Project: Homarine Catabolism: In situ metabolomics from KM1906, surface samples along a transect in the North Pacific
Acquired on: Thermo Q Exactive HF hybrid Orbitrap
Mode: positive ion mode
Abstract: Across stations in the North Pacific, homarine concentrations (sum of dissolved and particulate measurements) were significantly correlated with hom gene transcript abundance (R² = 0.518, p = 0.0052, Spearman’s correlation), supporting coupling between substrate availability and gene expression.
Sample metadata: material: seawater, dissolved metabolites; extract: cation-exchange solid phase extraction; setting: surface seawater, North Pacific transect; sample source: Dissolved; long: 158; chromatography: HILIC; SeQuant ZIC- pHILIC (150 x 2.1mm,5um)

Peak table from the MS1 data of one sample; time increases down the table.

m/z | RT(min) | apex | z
448.959 | 13.94 | 2.7e4 | -
465.985 | 13.94 | 2.6e4 | -
456.883 | 13.94 | 2.4e4 | -
329.018 | 13.94 | 2.0e4 | -
309.973 | 13.96 | 4.0e4 | -
457.880 | 13.96 | 2.8e4 | -
602.881 | 13.96 | 2.8e4 | -
227.251 | 13.96 | 1.8e4 | -
323.001 | 13.96 | 1.7e4 | -
209.154 | 13.97 | 1.6e4 | -
140.107 | 13.97 | 1.4e4 | -
321.967 | 13.99 | 4.5e4 | -
147.080 | 13.99 | 1.7e4 | -
262.939 | 14.01 | 3.1e4 | -
129.957 | 14.01 | 1.6e4 | -
99.067 | 14.01 | 1.5e4 | -
284.921 | 14.01 | 1.5e4 | -
141.091 | 14.02 | 2.0e4 | -
318.939 | 14.04 | 3.9e4 | -
315.301 | 14.04 | 1.8e4 | -
88.022 | 14.04 | 1.5e4 | -
383.877 | 14.08 | 2.1e4 | -
244.933 | 14.08 | 2.1e4 | -
179.064 | 14.08 | 1.8e4 | -
518.902 | 14.08 | 1.7e4 | -
142.948 | 14.10 | 3.8e4 | -
220.925 | 14.10 | 3.1e4 | -
124.041 | 14.10 | 2.0e4 | -
357.099 | 14.10 | 1.8e4 | -
416.374 | 14.10 | 1.7e4 | -
71.050 | 14.10 | 1.5e4 | -
141.114 | 14.12 | 4.4e4 | -
164.930 | 14.13 | 2.8e4 | -
398.913 | 14.13 | 2.6e4 | -
362.929 | 14.13 | 1.9e4 | -
170.118 | 14.13 | 1.7e4 | -
107.086 | 14.15 | 1.6e4 | -
73.066 | 14.15 | 1.5e4 | -
73.077 | 14.16 | 2.0e4 | -
230.916 | 14.16 | 1.8e4 | -
156.949 | 14.19 | 7.7e4 | -
196.941 | 14.19 | 2.4e4 | -
98.061 | 14.19 | 1.5e4 | -
232.985 | 14.21 | 2.4e4 | -
231.951 | 14.21 | 1.9e4 | -
211.003 | 14.21 | 1.5e4 | -
134.967 | 14.22 | 8.0e4 | -
520.838 | 14.22 | 1.9e4 | -
270.885 | 14.22 | 1.5e4 | -
342.900 | 14.24 | 2.6e4 | -
442.860 | 14.24 | 1.9e4 | -
204.913 | 14.26 | 5.3e4 | -
420.878 | 14.26 | 4.4e4 | -
498.855 | 14.26 | 4.1e4 | -
88.088 | 14.26 | 1.5e4 | -
239.923 | 14.27 | 4.6e4 | -
378.906 | 14.27 | 4.1e4 | 1
180.894 | 14.27 | 3.7e4 | -
300.928 | 14.27 | 3.6e4 | -
276.898 | 14.27 | 2.4e4 | -
223.945 | 14.27 | 2.0e4 | -
338.886 | 14.27 | 2.0e4 | -
166.916 | 14.27 | 1.7e4 | -
493.900 | 14.27 | 1.5e4 | -
377.909 | 14.27 | 1.5e4 | -
284.870 | 14.29 | 7.9e4 | -
240.956 | 14.29 | 5.4e4 | -
184.949 | 14.29 | 5.2e4 | -
306.852 | 14.29 | 2.2e4 | -
199.930 | 14.29 | 1.8e4 | -
218.975 | 14.30 | 5.1e4 | -
224.979 | 14.30 | 3.0e4 | -
404.819 | 14.30 | 2.5e4 | -
202.997 | 14.30 | 2.3e4 | -
261.943 | 14.30 | 2.0e4 | -
618.804 | 14.30 | 1.6e4 | -
222.912 | 14.30 | 1.4e4 | -
166.015 | 14.32 | 5.8e4 | -
297.897 | 14.32 | 4.2e4 | -
264.884 | 14.32 | 3.8e4 | -
502.787 | 14.32 | 2.4e4 | -
319.879 | 14.32 | 2.1e4 | -
354.051 | 14.32 | 2.1e4 | -
303.915 | 14.32 | 1.9e4 | -
353.936 | 14.32 | 1.7e4 | -
124.041 | 14.32 | 1.6e4 | -
363.941 | 14.32 | 1.5e4 | -
285.964 | 14.33 | 7.0e4 | -
338.924 | 14.33 | 4.7e4 | -
405.913 | 14.33 | 3.5e4 | -
497.831 | 14.33 | 3.2e4 | -
417.847 | 14.33 | 2.9e4 | -
460.815 | 14.33 | 2.3e4 | -
335.910 | 14.33 | 1.9e4 | -
340.348 | 14.33 | 1.6e4 | -
492.876 | 14.35 | 4.1e4 | -
486.859 | 14.35 | 3.7e4 | -
455.860 | 14.35 | 1.7e4 | -
216.160 | 14.35 | 1.5e4 | -
333.969 | 14.37 | 2.5e4 | -
612.825 | 14.37 | 2.4e4 | -
227.247 | 14.37 | 1.7e4 | -
402.867 | 14.37 | 1.6e4 | -
491.815 | 14.37 | 1.6e4 | -
721.803 | 14.37 | 1.5e4 | -
607.870 | 14.38 | 4.3e4 | -
139.979 | 14.38 | 1.7e4 | -
176.962 | 14.38 | 1.6e4 | -
487.921 | 14.40 | 7.4e4 | -
111.039 | 14.40 | 1.7e4 | -
445.948 | 14.41 | 2.4e4 | -
158.097 | 14.41 | 1.5e4 | -
827.947 | 14.43 | 3.8e4 | -
601.853 | 14.43 | 2.6e4 | -
711.892 | 14.43 | 2.0e4 | -
241.003 | 14.43 | 1.9e4 | -
465.925 | 14.43 | 1.9e4 | -
407.936 | 14.43 | 1.7e4 | -
440.993 | 14.43 | 1.6e4 | -
223.977 | 14.44 | 6.4e4 | -
595.001 | 14.44 | 2.9e4 | -
211.005 | 14.44 | 1.7e4 | -
575.977 | 14.44 | 1.6e4 | -
365.011 | 14.44 | 1.5e4 | -
230.995 | 14.46 | 7.8e4 | -
717.909 | 14.46 | 4.4e4 | -
484.961 | 14.46 | 2.4e4 | -
325.999 | 14.46 | 1.9e4 | -
709.995 | 14.46 | 1.8e4 | -
670.981 | 14.46 | 1.7e4 | -
249.185 | 14.46 | 1.6e4 | -
140.959 | 14.46 | 1.5e4 | -
599.956 | 14.47 | 2.4e4 | -
254.973 | 14.47 | 2.3e4 | -
716.847 | 14.47 | 2.2e4 | -
832.902 | 14.47 | 1.9e4 | -
481.904 | 14.49 | 4.1e4 | -
366.910 | 14.49 | 3.7e4 | -
822.992 | 14.49 | 2.7e4 | -
675.937 | 14.49 | 2.4e4 | -
480.006 | 14.49 | 2.0e4 | -
284.295 | 14.49 | 1.7e4 | -
233.123 | 14.49 | 1.5e4 | -
97.085 | 14.49 | 1.5e4 | -
707.998 | 14.51 | 7.9e4 | 1
714.950 | 14.51 | 2.8e4 | -
135.024 | 14.51 | 2.7e4 | -
596.898 | 14.51 | 2.6e4 | -
185.154 | 14.51 | 1.5e4 | -
250.018 | 14.52 | 2.5e4 | -
330.954 | 14.52 | 1.8e4 | -
355.900 | 14.52 | 1.6e4 | -
369.967 | 14.54 | 2.0e4 | -
604.911 | 14.54 | 1.8e4 | -
602.915 | 14.55 | 6.8e4 | -
372.927 | 14.55 | 6.8e4 | -
251.985 | 14.55 | 2.0e4 | -
120.957 | 14.55 | 1.8e4 | -
447.347 | 14.55 | 1.6e4 | -
358.202 | 14.55 | 1.5e4 | -
719.906 | 14.55 | 1.5e4 | -
489.917 | 14.55 | 1.4e4 | -
235.951 | 14.57 | 6.6e4 | -
722.864 | 14.57 | 2.9e4 | -
412.891 | 14.57 | 2.8e4 | -
161.059 | 14.57 | 2.4e4 | -
371.865 | 14.57 | 1.9e4 | -
215.961 | 14.57 | 1.9e4 | -
281.008 | 14.57 | 1.8e4 | -
606.808 | 14.57 | 1.8e4 | -
727.820 | 14.57 | 1.8e4 | -
401.870 | 14.57 | 1.7e4 | -
89.060 | 14.57 | 1.6e4 | -
470.881 | 14.57 | 1.5e4 | -
240.906 | 14.59 | 5.9e4 | -
179.010 | 14.59 | 5.0e4 | -
377.882 | 14.59 | 4.8e4 | -
420.332 | 14.59 | 1.7e4 | -
491.815 | 14.59 | 1.5e4 | -
292.942 | 14.60 | 4.5e4 | -
405.913 | 14.60 | 2.8e4 | -
450.904 | 14.60 | 2.2e4 | -
259.929 | 14.60 | 1.7e4 | -
260.001 | 14.62 | 7.9e4 | -
340.865 | 14.62 | 4.6e4 | -
278.862 | 14.62 | 4.6e4 | -
144.934 | 14.62 | 3.0e4 | -
244.024 | 14.62 | 3.0e4 | -
502.787 | 14.62 | 2.7e4 | -
360.906 | 14.62 | 1.5e4 | -
378.905 | 14.63 | 4.1e4 | -
297.898 | 14.63 | 3.6e4 | -
158.913 | 14.63 | 3.3e4 | -
319.880 | 14.63 | 2.5e4 | -
520.356 | 14.63 | 2.4e4 | -
166.916 | 14.63 | 2.1e4 | -
236.985 | 14.63 | 1.9e4 | -
240.956 | 14.65 | 6.3e4 | -
284.870 | 14.65 | 6.1e4 | -
420.878 | 14.65 | 4.1e4 | -
342.900 | 14.65 | 2.7e4 | -
404.819 | 14.65 | 2.4e4 | -
618.804 | 14.65 | 2.1e4 | -
306.852 | 14.65 | 2.0e4 | -
354.051 | 14.65 | 2.0e4 | -
205.947 | 14.65 | 1.6e4 | -
124.041 | 14.65 | 1.6e4 | -
223.945 | 14.65 | 1.6e4 | -
204.913 | 14.67 | 5.6e4 | -
498.855 | 14.67 | 5.1e4 | 1
239.923 | 14.67 | 5.0e4 | -
224.979 | 14.67 | 3.4e4 | -
300.928 | 14.67 | 3.4e4 | -
180.895 | 14.67 | 2.9e4 | -
373.950 | 14.67 | 2.5e4 | -
338.885 | 14.67 | 2.0e4 | -
238.889 | 14.67 | 1.8e4 | -
520.838 | 14.67 | 1.8e4 | -
198.896 | 14.67 | 1.8e4 | -
130.061 | 14.67 | 1.5e4 | -
276.976 | 14.67 | 1.4e4 | -
421.875 | 14.68 | 1.4e4 | -
84.045 | 14.70 | 1.6e4 | -
127.087 | 14.70 | 1.5e4 | -
135.067 | 14.70 | 1.5e4 | -
96.056 | 14.71 | 4.8e4 | -
77.039 | 14.71 | 3.8e4 | -
120.056 | 14.71 | 3.4e4 | -
85.051 | 14.71 | 3.0e4 | -
144.081 | 14.71 | 1.7e4 | -
69.045 | 14.73 | 4.2e4 | -
97.051 | 14.73 | 1.9e4 | -
270.885 | 14.73 | 1.7e4 | -
261.144 | 14.74 | 2.0e4 | -
73.040 | 14.74 | 1.9e4 | -
113.046 | 14.74 | 1.6e4 | -
357.099 | 14.74 | 1.6e4 | -
97.085 | 14.74 | 1.5e4 | -
84.081 | 14.74 | 1.4e4 | -
234.077 | 14.76 | 7.3e4 | -
300.885 | 14.76 | 3.0e4 | -
107.086 | 14.76 | 2.2e4 | -
462.147 | 14.76 | 1.6e4 | -
164.930 | 14.78 | 2.7e4 | -
334.090 | 14.78 | 1.4e4 | -
356.881 | 14.79 | 2.9e4 | -
71.050 | 14.79 | 1.7e4 | -
72.045 | 14.79 | 1.5e4 | -
320.969 | 14.79 | 1.4e4 | -
268.250 | 14.79 | 1.4e4 | -
234.918 | 14.81 | 5.3e4 | -
313.996 | 14.81 | 3.2e4 | -
482.837 | 14.81 | 1.9e4 | -
335.978 | 14.81 | 1.9e4 | -
214.984 | 14.81 | 1.7e4 | -
338.870 | 14.81 | 1.6e4 | -
304.176 | 14.81 | 1.5e4 | -
202.922 | 14.82 | 8.0e4 | -
278.903 | 14.82 | 6.4e4 | -
89.108 | 14.82 | 5.1e4 | -
218.936 | 14.82 | 4.5e4 | -
107.061 | 14.82 | 1.9e4 | -
208.935 | 14.82 | 1.7e4 | -
369.135 | 14.82 | 1.6e4 | -
277.098 | 14.82 | 1.6e4 | -
140.107 | 14.82 | 1.5e4 | -
179.064 | 14.82 | 1.5e4 | -
294.952 | 14.84 | 4.9e4 | -
268.893 | 14.84 | 2.1e4 | -
93.045 | 14.84 | 1.8e4 | -
143.011 | 14.84 | 1.5e4 | -
124.041 | 14.85 | 2.2e4 | -
353.936 | 14.85 | 1.6e4 | -
73.077 | 14.85 | 1.6e4 | -
447.347 | 14.87 | 1.5e4 | -
209.154 | 14.87 | 1.5e4 | -
66.035 | 14.89 | 1.6e4 | -
213.077 | 14.89 | 1.5e4 | -
452.881 | 14.90 | 1.7e4 | -
112.095 | 14.90 | 1.6e4 | -
480.861 | 14.90 | 1.5e4 | -
220.925 | 14.92 | 2.9e4 | -
261.121 | 14.93 | 1.9e4 | -
77.039 | 14.95 | 4.1e4 | -
200.968 | 14.95 | 1.6e4 | -
168.946 | 14.96 | 6.0e4 | -
140.959 | 14.96 | 3.8e4 | -
197.154 | 14.96 | 1.5e4 | -
416.862 | 14.96 | 1.5e4 | -
105.043 | 15.00 | 3.7e4 | -
402.885 | 15.01 | 3.4e4 | -
120.972 | 15.01 | 2.7e4 | -
423.869 | 15.01 | 1.7e4 | -
227.243 | 15.01 | 1.6e4 | -
462.147 | 15.01 | 1.5e4 | -
152.128 | 15.01 | 1.5e4 | -
458.913 | 15.04 | 1.5e4 | -
82.014 | 15.07 | 1.9e4 | -
275.928 | 15.07 | 1.6e4 | -
318.939 | 15.09 | 3.8e4 | -
186.953 | 15.11 | 2.0e4 | -
182.027 | 15.11 | 1.8e4 | -
315.301 | 15.17 | 1.5e4 | -
228.105 | 15.18 | 1.5e4 | -
139.988 | 15.20 | 3.0e4 | -
456.883 | 15.20 | 2.8e4 | -
552.871 | 15.20 | 2.7e4 | 1
193.002 | 15.20 | 2.1e4 | -
379.902 | 15.20 | 1.6e4 | -
360.181 | 15.20 | 1.5e4 | -
212.212 | 15.20 | 1.5e4 | -
113.060 | 15.20 | 1.5e4 | -
340.268 | 15.21 | 2.0e4 | -
476.891 | 15.21 | 1.8e4 | -
106.972 | 15.21 | 1.5e4 | -
478.866 | 15.23 | 4.6e4 | -
460.854 | 15.25 | 1.5e4 | -
124.041 | 15.28 | 2.1e4 | -
470.938 | 15.29 | 2.3e4 | -
178.986 | 15.29 | 2.2e4 | -
366.917 | 15.31 | 1.7e4 | -
440.906 | 15.33 | 2.9e4 | -
520.355 | 15.34 | 1.6e4 | -
207.018 | 15.36 | 2.0e4 | -
660.816 | 15.43 | 1.5e4 | -
86.097 | 15.47 | 2.1e4 | -
125.082 | 15.47 | 1.9e4 | -
96.056 | 15.48 | 5.1e4 | -
127.073 | 15.48 | 5.0e4 | -
159.022 | 15.48 | 4.4e4 | -
120.056 | 15.48 | 4.3e4 | -
85.051 | 15.48 | 4.0e4 | -
137.057 | 15.48 | 3.3e4 | -
113.046 | 15.48 | 3.0e4 | -
97.051 | 15.48 | 2.0e4 | -
106.066 | 15.48 | 2.0e4 | -
110.060 | 15.48 | 1.6e4 | -
334.090 | 15.48 | 1.6e4 | -
354.099 | 15.48 | 1.5e4 | -
364.867 | 15.48 | 1.5e4 | -
77.039 | 15.50 | 3.9e4 | -
123.055 | 15.50 | 3.6e4 | -
128.082 | 15.50 | 1.7e4 | -
398.913 | 15.51 | 3.4e4 | -
107.061 | 15.51 | 2.3e4 | -
211.097 | 15.51 | 1.9e4 | -
547.916 | 15.51 | 1.8e4 | -
128.144 | 15.51 | 1.5e4 | -
362.929 | 15.53 | 2.7e4 | -
548.868 | 15.53 | 1.9e4 | -
70.041 | 15.54 | 2.0e4 | -
159.065 | 15.54 | 1.5e4 | -
98.061 | 15.56 | 1.8e4 | -
175.054 | 15.61 | 2.0e4 | -
393.958 | 15.62 | 2.7e4 | -
476.892 | 15.62 | 1.9e4 | -
458.913 | 15.62 | 1.6e4 | -
208.127 | 15.62 | 1.5e4 | -
383.877 | 15.64 | 1.6e4 | -
140.143 | 15.64 | 1.5e4 | -
447.347 | 15.64 | 1.5e4 | -
504.862 | 15.65 | 2.7e4 | -
295.973 | 15.65 | 2.5e4 | -
595.882 | 15.65 | 1.8e4 | -
320.969 | 15.65 | 1.8e4 | -
369.135 | 15.65 | 1.6e4 | -
469.939 | 15.67 | 6.7e4 | -
344.892 | 15.67 | 2.7e4 | -
422.912 | 15.67 | 1.8e4 | -
462.147 | 15.67 | 1.6e4 | -
323.910 | 15.69 | 2.3e4 | -
579.867 | 15.69 | 1.8e4 | -
379.902 | 15.69 | 1.5e4 | -
518.901 | 15.70 | 3.6e4 | -
357.973 | 15.70 | 3.1e4 | -
115.050 | 15.70 | 1.8e4 | -
108.045 | 15.70 | 1.6e4 | -
185.117 | 15.70 | 1.5e4 | -
513.946 | 15.72 | 2.7e4 | -
124.041 | 15.72 | 2.1e4 | -
356.280 | 15.72 | 2.0e4 | -
471.936 | 15.72 | 1.6e4 | -
115.076 | 15.72 | 1.4e4 | -
77.039 | 15.73 | 3.5e4 | -
468.942 | 15.73 | 1.9e4 | -
451.928 | 15.73 | 1.6e4 | -
213.278 | 15.73 | 1.5e4 | -
142.061 | 15.75 | 4.8e4 | -
357.919 | 15.75 | 1.5e4 | -
435.951 | 15.76 | 2.9e4 | -
420.332 | 15.76 | 2.0e4 | -
73.077 | 15.76 | 1.7e4 | -
495.935 | 15.78 | 3.0e4 | -
499.894 | 15.78 | 2.0e4 | -
139.075 | 15.80 | 1.6e4 | -
100.051 | 15.80 | 1.5e4 | -
578.868 | 15.81 | 3.5e4 | -
417.957 | 15.81 | 1.5e4 | -
108.081 | 15.83 | 1.6e4 | -
165.068 | 15.83 | 1.5e4 | -
